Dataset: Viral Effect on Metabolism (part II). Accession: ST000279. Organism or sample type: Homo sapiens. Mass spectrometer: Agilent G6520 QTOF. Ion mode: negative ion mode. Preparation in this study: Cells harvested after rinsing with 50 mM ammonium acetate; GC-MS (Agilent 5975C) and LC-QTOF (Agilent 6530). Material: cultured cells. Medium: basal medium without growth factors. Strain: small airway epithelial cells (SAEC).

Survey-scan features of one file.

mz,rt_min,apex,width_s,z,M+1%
582.368,23.48,1.1e3,89,-,-
215.035,23.51,9.8e2,63,-,-
168.964,23.55,1.3e3,31,-,-
288.910,23.56,2.0e3,26,-,-
448.268,23.56,1.2e3,84,-,-
314.879,23.56,1.0e3,15,-,-
461.288,23.58,1.2e3,43,-,-
440.871,23.61,2.7e3,240,-,-
318.887,23.68,1.5e3,131,-,-
271.080,23.68,1.1e3,15,-,-
398.863,23.70,2.1e3,227,-,-
337.235,23.70,1.0e3,23,-,-
260.919,23.71,1.6e3,151,-,-
196.904,23.73,1.5e3,28,-,-
448.984,23.73,1.0e3,37,-,-
304.170,23.75,1.0e3,58,-,-
195.034,23.76,1.4e3,22,-,-
297.028,23.76,1.4e3,173,-,-
380.900,23.78,1.4e3,20,-,-
255.023,23.78,1.3e3,57,-,-
435.288,23.80,1.6e3,9,-,-
272.935,23.80,9.8e2,8,-,-
196.993,23.81,1.6e3,70,-,-
500.837,23.81,1.2e3,110,-,-
276.223,23.81,1.2e3,51,-,-
263.041,23.83,1.2e3,11,-,-
286.048,23.85,1.0e3,137,-,-
259.921,23.90,2.0e3,224,-,-
364.238,23.90,1.0e3,56,-,-
435.282,23.93,1.4e3,4,-,-
253.217,23.96,9.9e2,80,-,-
380.904,24.03,1.4e3,10,-,-
442.869,24.03,1.0e3,101,-,-
196.997,24.05,1.1e3,5,-,-
475.841,24.06,1.7e3,120,-,-
473.274,24.06,1.3e3,11,-,-
176.930,24.08,2.5e3,222,-,-
270.881,24.08,1.9e3,197,-,-
450.312,24.08,1.1e3,32,-,-
274.880,24.10,2.4e3,50,-,-
391.250,24.10,1.0e3,34,-,-
253.069,24.13,2.0e3,122,-,-
275.106,24.13,1.5e3,185,-,-
176.977,24.13,1.1e3,41,-,-
489.280,24.13,1.0e3,22,-,-
441.871,24.15,1.1e3,138,-,-
463.289,24.15,1.0e3,6,-,-
249.024,24.18,2.6e3,152,-,-
132.996,24.18,1.4e3,42,-,-
196.994,24.21,1.4e3,11,-,-
196.904,24.23,1.3e3,18,-,-
380.903,24.25,1.4e3,14,-,-
881.025,24.25,1.4e3,675,-,-
271.076,24.26,1.3e3,10,-,-
518.848,24.28,1.8e3,232,-,-
191.021,24.28,1.2e3,23,-,-
448.986,24.30,1.1e3,92,-,-
439.875,24.31,1.4e3,166,-,-
397.864,24.35,2.7e3,220,-,-
263.039,24.35,1.7e3,69,-,-
284.268,24.35,1.4e3,65,-,-
275.108,24.35,1.1e3,10,-,-
379.907,24.38,1.0e3,40,-,-
435.284,24.40,1.5e3,61,-,-
216.920,24.46,1.1e3,47,-,-
286.046,24.48,1.1e3,29,-,-
591.336,24.48,1.0e3,30,-,-
132.995,24.50,1.2e3,11,-,-
354.855,24.50,1.1e3,12,-,-
473.844,24.56,1.3e3,108,-,-
155.061,24.56,1.3e3,261,-,-
270.931,24.58,1.2e3,26,-,-
311.901,24.60,1.3e3,94,-,-
196.906,24.61,1.6e3,16,-,-
195.033,24.61,1.3e3,59,-,-
578.815,24.61,1.2e3,131,-,-
312.902,24.63,1.2e3,76,-,-
195.035,24.63,1.1e3,8,-,-
225.077,24.63,1.0e3,12,-,-
456.831,24.65,1.8e3,110,-,-
198.955,24.65,1.4e3,123,-,-
380.902,24.68,1.5e3,136,-,-
286.049,24.68,1.4e3,20,-,-
241.217,24.68,1.1e3,242,-,-
908.053,24.68,9.7e2,271,-,-
456.831,24.71,1.8e3,110,-,-
473.279,24.71,1.6e3,60,-,-
116.073,24.71,1.0e3,32,-,-
174.059,24.73,2.2e3,376,-,-
312.904,24.73,1.1e3,6,-,-
248.972,24.75,1.5e3,227,-,-
414.873,24.76,2.8e3,137,-,-
358.879,24.76,2.2e3,279,-,-
434.971,24.80,1.7e3,182,-,-
450.314,24.80,1.2e3,21,-,-
212.924,24.80,1.0e3,8,-,-
463.285,24.80,9.6e2,39,-,-
192.903,24.81,2.7e3,329,-,-
395.867,24.81,2.2e3,239,-,-
176.976,24.81,9.9e2,24,-,-
176.980,24.83,1.1e3,23,-,-
204.914,24.83,1.1e3,91,-,-
216.917,24.83,9.8e2,17,-,-
354.855,24.85,1.0e3,26,-,-
314.875,24.86,9.7e2,10,-,-
196.906,24.88,1.6e3,24,-,-
191.020,24.88,1.1e3,106,-,-
461.290,24.88,1.0e3,26,-,-
253.071,24.90,1.9e3,21,1,21
255.024,24.93,1.4e3,98,-,-
196.993,24.95,1.4e3,45,-,-
390.963,24.96,1.0e3,88,-,-
254.956,24.96,9.9e2,25,-,-
389.018,25.00,9.9e2,18,-,-
591.335,25.03,1.2e3,67,-,-
578.815,25.03,1.1e3,46,-,-
288.911,25.05,2.2e3,91,-,-
475.841,25.05,1.8e3,95,-,-
168.964,25.05,1.7e3,144,-,-
312.900,25.05,1.4e3,110,-,-
263.036,25.05,1.3e3,18,-,-
253.217,25.05,1.2e3,46,-,-
227.202,25.05,1.1e3,108,-,-
318.887,25.06,1.6e3,129,-,-
116.997,25.08,1.2e3,16,-,-
275.106,25.08,1.2e3,27,-,-
608.382,25.08,1.0e3,31,-,-
535.807,25.11,9.9e2,151,-,-
983.997,25.13,1.9e3,138,1,31
1034.989,25.13,1.3e3,26,-,-
330.997,25.15,1.9e3,119,-,-
430.833,25.15,1.2e3,114,-,-
195.030,25.15,1.1e3,19,-,-
475.300,25.16,1.0e3,125,-,-
287.045,25.16,9.8e2,32,-,-
592.328,25.16,9.7e2,87,-,-
249.025,25.18,2.7e3,18,-,-
286.046,25.18,1.2e3,23,-,-
391.247,25.18,1.0e3,72,-,-
476.839,25.20,1.4e3,209,-,-
389.018,25.21,9.9e2,21,-,-
260.922,25.23,1.3e3,14,-,-
195.035,25.25,1.2e3,16,-,-
134.972,25.31,2.0e3,316,-,-
253.069,25.31,1.9e3,28,-,-
260.919,25.31,1.4e3,52,-,-
216.920,25.31,1.1e3,47,-,-
211.063,25.31,1.0e3,69,-,-
234.048,25.31,9.9e2,54,-,-
288.910,25.33,1.9e3,15,-,-
476.330,25.33,1.4e3,15,-,-
205.053,25.33,1.2e3,93,-,-
276.222,25.33,1.1e3,68,-,-
354.855,25.35,1.2e3,59,-,-
274.881,25.38,2.7e3,136,-,-
534.807,25.38,2.0e3,159,-,-
364.889,25.38,1.3e3,169,-,-
176.980,25.38,1.2e3,11,-,-
325.022,25.41,1.5e3,98,-,-
196.903,25.43,1.4e3,4,-,-
450.315,25.45,1.2e3,44,-,-
339.031,25.46,1.0e3,61,-,-
374.853,25.46,1.0e3,23,-,-
196.932,25.46,9.6e2,14,-,-
357.996,25.48,9.8e2,34,-,-
98.952,25.53,1.7e3,198,-,-
983.998,25.53,1.3e3,92,-,-
461.287,25.53,1.1e3,15,-,-
412.824,25.55,1.9e3,204,-,-
176.931,25.56,2.5e3,97,-,-
176.980,25.56,1.0e3,10,-,-
414.873,25.60,2.5e3,73,-,-
195.031,25.60,1.2e3,16,-,-
294.890,25.61,2.5e3,217,-,-
270.882,25.61,1.5e3,10,-,-
263.043,25.63,1.4e3,20,-,-
114.926,25.63,1.3e3,112,-,-
370.868,25.66,2.7e3,197,-,-
435.286,25.75,1.5e3,49,-,-
293.891,25.76,2.5e3,201,-,-
356.994,25.76,2.4e3,254,-,-
374.851,25.78,9.6e2,21,-,-
473.845,25.83,1.3e3,107,-,-
434.970,25.85,1.7e3,76,-,-
116.997,25.85,1.1e3,22,-,-
286.046,25.85,9.9e2,9,-,-
254.905,25.86,1.5e3,64,-,-
254.023,25.86,1.1e3,56,-,-
155.061,25.88,1.2e3,14,-,-
216.918,25.88,1.2e3,66,-,-
195.034,25.88,1.1e3,42,-,-
176.978,25.88,1.1e3,12,-,-
435.280,25.96,1.3e3,10,-,-
276.929,25.96,1.1e3,5,-,-
351.097,25.96,9.9e2,41,-,-
241.218,26.01,9.6e2,34,-,-
339.028,26.03,1.3e3,23,-,-
271.077,26.03,1.3e3,10,-,-
255.022,26.03,1.1e3,12,-,-
167.024,26.03,1.0e3,82,-,-
